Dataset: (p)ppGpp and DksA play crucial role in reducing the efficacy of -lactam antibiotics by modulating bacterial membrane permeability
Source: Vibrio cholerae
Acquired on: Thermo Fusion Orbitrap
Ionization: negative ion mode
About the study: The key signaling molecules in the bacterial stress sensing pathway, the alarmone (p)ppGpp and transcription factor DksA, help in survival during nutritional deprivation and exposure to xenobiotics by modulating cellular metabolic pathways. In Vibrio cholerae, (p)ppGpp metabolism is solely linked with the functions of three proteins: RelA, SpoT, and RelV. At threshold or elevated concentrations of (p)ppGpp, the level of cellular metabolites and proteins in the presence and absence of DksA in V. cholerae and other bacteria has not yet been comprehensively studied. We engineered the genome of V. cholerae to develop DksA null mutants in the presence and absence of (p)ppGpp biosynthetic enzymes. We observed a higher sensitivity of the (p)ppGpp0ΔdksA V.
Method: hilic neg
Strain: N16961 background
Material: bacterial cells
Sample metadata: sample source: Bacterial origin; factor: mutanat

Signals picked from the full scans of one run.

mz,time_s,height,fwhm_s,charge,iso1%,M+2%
143.9155,276,5.5e3,32,-,-,-
187.9418,276,5.0e3,18,-,-,-
93.0092,276,5.0e3,34,-,-,-
114.9339,276,4.5e3,14,-,-,-
147.0450,278,2.8e4,28,-,-,-
262.0489,278,1.4e4,27,-,-,-
208.9347,278,1.2e4,11,-,-,-
206.0170,278,9.1e3,18,-,-,-
240.0015,278,8.6e3,23,-,-,-
323.0887,278,8.4e3,9,-,-,-
171.0298,278,8.0e3,11,-,-,-
178.0370,278,7.2e3,51,-,-,-
710.3495,278,6.9e3,50,-,-,-
208.9859,278,5.6e3,7,-,-,-
135.0298,280,5.5e4,27,-,-,-
627.2813,280,4.6e4,9,2,46,-
214.0487,280,2.1e4,20,-,-,-
127.0399,280,1.3e4,14,-,-,-
259.0593,280,8.2e3,12,-,-,-
106.0225,280,7.5e3,21,-,-,-
169.8771,280,7.3e3,71,-,-,-
483.3190,280,7.2e3,12,-,-,-
277.0153,280,5.9e3,12,-,-,-
293.0032,280,5.2e3,73,-,-,-
613.2656,281,2.9e4,9,2,77,-
377.1356,281,2.4e4,9,-,-,-
228.0645,281,2.4e4,23,-,-,-
131.0842,281,4.8e3,27,-,-,-
357.0013,283,1.3e4,9,-,-,-
324.8405,285,9.9e3,28,-,-,-
214.9310,285,8.7e3,25,-,-,-
139.0011,285,7.8e3,43,-,-,-
261.0020,285,6.5e3,14,-,-,-
684.6158,285,6.0e3,18,-,-,-
240.9349,285,5.4e3,14,-,-,-
338.1096,285,5.1e3,20,-,-,-
238.9367,287,3.4e4,23,-,-,-
201.9969,287,2.5e4,25,-,-,-
230.9050,287,2.4e4,25,-,-,-
217.9709,287,2.4e4,12,-,-,-
264.8847,287,2.2e4,23,-,-,-
442.8490,287,2.2e4,20,-,-,-
160.0614,287,2.2e4,14,-,-,-
117.0064,287,2.2e4,14,-,-,-
498.7762,287,1.6e4,21,-,-,-
536.7505,287,9.3e3,18,-,-,-
191.9552,287,9.1e3,20,-,-,-
173.0753,287,6.2e3,9,-,-,-
316.9659,287,5.7e3,12,-,-,-
333.0233,287,5.1e3,9,-,-,-
117.0030,289,3.7e4,7,-,-,-
384.8905,289,3.4e4,20,-,-,-
458.8231,289,3.3e4,21,-,-,-
117.0346,289,3.2e4,18,-,-,-
460.8204,289,3.0e4,20,-,-,-
428.9844,289,2.8e4,14,-,-,-
332.9398,289,2.3e4,18,-,-,-
420.8672,289,2.2e4,20,-,-,-
297.0829,289,2.2e4,18,-,-,-
368.9165,289,2.1e4,16,-,-,-
386.8880,289,2.0e4,18,-,-,-
330.9607,289,1.9e4,14,-,-,-
466.9404,289,1.9e4,14,-,-,-
294.9840,289,1.9e4,16,-,-,-
502.9172,289,1.8e4,14,-,-,-
444.8464,289,1.8e4,20,-,-,-
540.8736,289,1.7e4,16,-,-,-
422.8644,289,1.5e4,20,-,-,-
199.0224,289,1.5e4,16,-,-,-
243.8814,289,1.4e4,23,-,-,-
717.4717,289,1.4e4,20,-,-,-
406.8725,289,1.0e4,21,-,-,-
462.8180,289,1.0e4,21,-,-,-
630.0268,289,9.3e3,12,-,-,-
542.8708,289,9.1e3,16,-,-,-
524.8993,289,9.0e3,14,-,-,-
236.9784,289,8.7e3,23,-,-,-
504.9147,289,8.4e3,14,-,-,-
404.8931,289,8.2e3,16,-,-,-
413.0107,289,7.9e3,11,-,-,-
235.0461,289,7.1e3,12,-,-,-
332.9579,289,6.7e3,14,-,-,-
199.9419,289,6.4e3,30,-,-,-
520.7766,289,6.0e3,16,-,-,-
667.9825,289,5.8e3,11,-,-,-
286.0700,289,5.8e3,18,-,-,-
426.8753,289,5.7e3,12,-,-,-
587.9299,289,5.5e3,12,-,-,-
117.0485,289,5.5e3,7,-,-,-
350.9299,289,5.3e3,12,-,-,-
692.7338,289,5.1e3,11,-,-,-
601.1532,290,5.4e4,18,1,17,27
400.1112,290,5.2e4,18,1,15,-
192.9489,290,4.3e4,25,-,-,-
719.4876,290,3.6e4,18,1,47,-
176.9749,290,2.7e4,25,-,-,-
339.2001,290,2.2e4,11,-,-,-
216.9446,290,2.1e4,21,-,-,-
214.9964,290,2.0e4,18,-,-,-
745.5030,290,2.0e4,44,1,46,-
